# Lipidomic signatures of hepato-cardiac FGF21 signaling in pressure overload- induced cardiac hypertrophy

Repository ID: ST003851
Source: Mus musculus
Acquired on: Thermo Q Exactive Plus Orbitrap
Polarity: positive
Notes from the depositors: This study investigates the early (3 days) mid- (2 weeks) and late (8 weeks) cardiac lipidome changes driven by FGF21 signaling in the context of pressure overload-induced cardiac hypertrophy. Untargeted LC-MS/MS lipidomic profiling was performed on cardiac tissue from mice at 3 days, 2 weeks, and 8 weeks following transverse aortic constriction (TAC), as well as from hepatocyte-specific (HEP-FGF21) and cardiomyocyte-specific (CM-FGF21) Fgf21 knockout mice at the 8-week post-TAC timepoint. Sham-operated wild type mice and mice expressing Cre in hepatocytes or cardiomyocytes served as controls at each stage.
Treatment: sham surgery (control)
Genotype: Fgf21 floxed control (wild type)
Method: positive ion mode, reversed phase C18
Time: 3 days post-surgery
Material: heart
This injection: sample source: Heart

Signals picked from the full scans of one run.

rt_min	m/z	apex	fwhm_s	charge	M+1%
1.55	708.9539	4.0e5	5	2	88
1.55	476.3141	3.4e5	4	1	30
1.55	702.4794	1.7e5	5	1	40
1.55	394.3525	1.2e5	13	-	-
1.55	504.3450	7.6e4	4	-	-
1.57	195.1228	1.7e5	15	-	-
1.57	508.3766	1.2e5	5	-	-
1.57	468.3089	8.8e4	5	-	-
1.57	275.2367	8.1e4	4	-	-
1.60	464.3139	4.7e5	5	1	23
1.60	440.3735	1.3e5	11	1	30
1.61	658.4531	2.0e5	6	1	41
1.61	211.1934	1.4e5	26	-	-
1.61	354.3365	9.8e4	9	-	-
1.62	650.4398	2.7e5	7	1	33
1.62	455.3346	1.1e5	5	-	-
1.62	478.4105	8.0e4	5	-	-
1.64	664.4192	1.2e5	5	1	34
1.64	686.4396	9.4e4	5	1	37
1.65	372.3835	2.6e5	5	1	23
1.65	432.2877	1.6e5	5	1	31
1.65	533.3347	1.3e5	4	-	-
1.65	533.0841	1.1e5	4	2	77
1.65	1065.1615	8.0e4	4	2	101
1.66	710.4433	2.3e5	5	3	119
1.67	716.5525	1.1e5	4	-	-
1.69	614.4269	2.1e5	6	1	30
1.71	300.2894	4.5e5	4	1	18
1.71	672.5260	1.4e5	4	-	-
1.71	624.3874	1.2e5	6	1	34
1.71	704.4498	7.6e4	5	-	-
1.73	358.3675	2.5e5	4	1	22
1.73	382.3676	1.4e5	5	-	-
1.73	372.3468	9.9e4	7	-	-
1.74	312.3618	4.2e5	5	1	19
1.74	427.3891	1.6e5	5	-	-
1.75	628.4988	1.7e5	5	1	33
1.75	184.0727	9.0e4	9	-	-
1.77	696.4439	2.8e5	5	1	33
1.77	862.5588	7.5e4	9	-	-
1.78	582.4230	1.5e6	4	1	32
1.78	608.3915	1.2e6	6	1	28
1.78	1069.7153	4.9e5	4	1	70
1.78	627.2927	3.4e5	6	1	22
1.78	608.3224	3.0e5	6	1	21
1.78	552.8292	2.2e5	4	2	54
1.78	184.0730	2.2e5	4	-	-
1.78	506.3607	1.8e5	5	-	-
1.78	771.4532	1.6e5	4	-	-
1.78	552.3296	1.4e5	4	-	-
1.78	617.2640	1.4e5	6	1	32
1.78	570.3995	1.3e5	5	1	40
1.78	657.4797	1.2e5	3	-	-
1.78	649.2742	1.1e5	6	-	-
1.78	1198.5866	9.2e4	4	-	-
1.78	637.3393	8.8e4	6	-	-
1.78	1200.5851	8.2e4	4	-	-
1.79	1047.7333	1.2e6	4	1	60
1.79	388.3928	1.1e6	6	1	28
1.79	562.3258	7.7e5	4	1	28
1.79	543.3431	3.0e5	4	2	43
1.79	584.4718	2.6e5	5	1	26
1.79	627.4696	2.3e5	4	-	-
1.79	592.3445	1.9e5	6	1	45
1.79	626.2949	1.6e5	6	-	-
1.79	535.3538	1.4e5	4	2	83
1.79	614.3398	1.3e5	8	-	-
1.79	634.4065	1.1e5	4	-	-
1.79	568.4080	9.7e4	4	-	-
1.79	730.5664	9.6e4	4	-	-
1.79	623.2864	8.4e4	6	-	-
1.79	426.3936	7.6e4	6	-	-
1.81	326.3045	3.1e5	6	1	21
1.81	287.2362	2.7e5	7	1	25
1.81	622.4070	2.7e5	8	1	40
1.81	631.3295	8.6e4	8	-	-
1.83	369.3832	5.1e5	5	1	23
1.83	195.1226	1.9e5	23	-	-
1.83	660.4231	7.2e4	9	-	-
1.85	550.3860	9.9e5	6	1	31
1.85	767.5564	3.4e5	5	1	47
1.85	354.3358	2.7e5	5	1	20
1.85	540.4458	2.5e5	5	-	-
1.85	384.2814	1.8e5	4	-	-
1.85	648.4230	1.7e5	5	1	31
1.85	399.3939	1.4e5	6	-	-
1.85	723.5303	1.2e5	4	-	-
1.85	336.3252	1.2e5	7	-	-
1.85	736.4757	1.1e5	6	1	41
1.85	412.3891	1.1e5	5	-	-
1.85	362.2680	1.0e5	7	-	-
1.85	269.2257	9.3e4	4	-	-
1.85	441.4409	8.0e4	4	-	-
1.85	413.4095	7.4e4	4	-	-
1.87	554.1755	3.7e5	4	1	32
1.87	566.3452	2.6e5	8	1	32
1.87	582.2068	2.3e5	4	1	40
1.87	371.1007	2.0e5	5	-	-
1.87	256.2629	1.1e5	11	-	-
1.88	454.3888	1.8e6	6	1	29
1.88	430.3884	7.3e5	5	1	28
1.88	504.3063	3.3e5	5	1	28
1.88	386.1648	1.4e5	4	-	-
1.88	261.2282	1.3e5	60	-	-
1.88	642.5152	1.2e5	5	-	-
1.88	526.2876	1.0e5	5	-	-
1.88	355.2882	9.9e4	65	-	-
1.88	464.3132	7.9e4	5	-	-
1.88	700.4542	7.6e4	7	-	-
1.90	440.4097	5.1e5	5	1	27
1.90	400.3783	2.8e5	5	1	21
1.90	496.4207	2.1e5	6	1	27
1.90	650.4031	1.1e5	6	1	27
1.90	462.4415	8.5e4	7	-	-
1.92	385.3787	3.6e5	5	1	22
1.92	396.3836	1.3e5	10	-	-
1.93	370.3678	5.8e5	5	1	25
1.93	854.5552	8.9e4	11	1	47
1.94	598.4894	1.3e5	4	-	-
1.94	636.4252	8.0e4	5	-	-
1.94	438.3941	7.6e4	4	-	-
1.95	452.3947	2.0e5	6	1	23
1.95	784.5785	1.0e5	5	1	41
1.97	298.3465	1.2e5	7	-	-
1.98	767.5574	4.0e5	4	1	49
1.99	674.4395	1.8e5	6	1	36
1.99	740.5522	1.5e5	5	1	44
1.99	554.4632	1.2e5	5	-	-
1.99	650.4395	1.2e5	7	1	31
2.01	415.2368	6.1e5	5	1	22
2.01	691.5297	5.8e5	4	-	-
2.01	727.6009	4.6e5	4	1	44
2.01	399.2590	4.0e5	5	1	22
2.01	713.5853	3.2e5	4	-	-
2.01	353.2661	3.0e5	5	-	-
2.01	313.2734	2.4e5	5	-	-
2.01	745.5141	2.2e5	4	-	-
2.01	425.2222	1.6e5	5	-	-
2.01	714.4731	1.3e5	4	-	-
2.01	408.3683	1.2e5	5	-	-
2.01	726.6044	1.2e5	4	-	-
2.01	714.6057	1.2e5	4	-	-
2.01	686.4396	1.1e5	5	-	-
2.01	483.2244	1.0e5	5	-	-
2.01	306.1908	1.0e5	157	-	-
2.01	726.4711	9.3e4	5	-	-
2.01	852.5390	8.6e4	7	1	57
2.01	686.5732	8.2e4	5	-	-
2.01	437.1934	8.1e4	4	-	-
2.03	331.2843	2.3e5	5	-	-
2.03	533.2803	8.0e4	4	-	-
2.04	696.5262	2.2e5	4	1	36
2.04	582.4581	1.2e5	4	-	-
2.06	473.2648	1.4e5	17	1	29
2.06	508.3765	9.2e4	5	-	-
2.06	444.3796	8.8e4	4	-	-
2.07	431.3844	2.1e5	4	1	24
2.07	510.4369	1.1e5	5	-	-
2.07	364.3417	7.3e4	7	-	-
2.08	445.4000	9.2e4	5	-	-
2.09	652.4998	2.5e5	4	1	33
2.09	584.3950	2.0e5	5	1	40
2.10	546.3710	3.3e5	4	1	34
2.10	560.3867	2.4e5	4	1	36
2.10	538.4316	1.7e5	5	-	-
2.10	459.2654	1.3e5	4	-	-
2.10	850.5423	1.2e5	8	2	84
2.10	504.3241	8.1e4	3	-	-
2.12	488.4097	1.1e5	6	1	34
2.13	604.1293	7.9e4	8	2	47
2.14	510.3915	3.1e5	7	1	27
2.14	608.4728	2.2e5	4	1	32
2.16	494.4043	2.2e5	4	1	24
2.16	466.4093	1.3e5	6	-	-
2.16	522.4358	8.2e4	4	-	-
2.16	206.1022	7.3e4	272	-	-
2.16	598.4881	7.3e4	4	-	-
2.17	560.3686	8.8e4	5	-	-
2.20	466.3287	9.1e5	7	1	27
2.20	738.4702	1.5e5	7	1	40
2.20	488.3107	7.3e4	6	-	-
2.21	384.3833	2.2e5	4	1	30
2.21	564.4471	1.8e5	5	1	30
2.21	442.3882	1.4e5	9	1	28
2.21	688.4547	7.5e4	6	-	-
2.22	450.3783	1.7e5	5	-	-
2.22	394.2165	1.4e5	5	-	-
2.22	337.1667	1.2e5	5	-	-
2.22	478.4103	1.0e5	4	-	-
2.22	554.4628	8.4e4	5	-	-
2.22	338.1647	7.4e4	3	-	-
2.24	422.3840	7.2e4	30	-	-
2.25	433.2853	3.4e5	4	1	28
2.25	444.3793	8.2e4	4	-	-
2.27	228.1957	2.7e5	6	1	15
2.27	431.3847	2.6e5	5	1	27
2.27	445.4001	1.2e5	5	-	-
2.27	520.4214	1.1e5	5	-	-
2.27	244.1906	1.1e5	6	-	-
2.27	326.3054	8.5e4	5	-	-
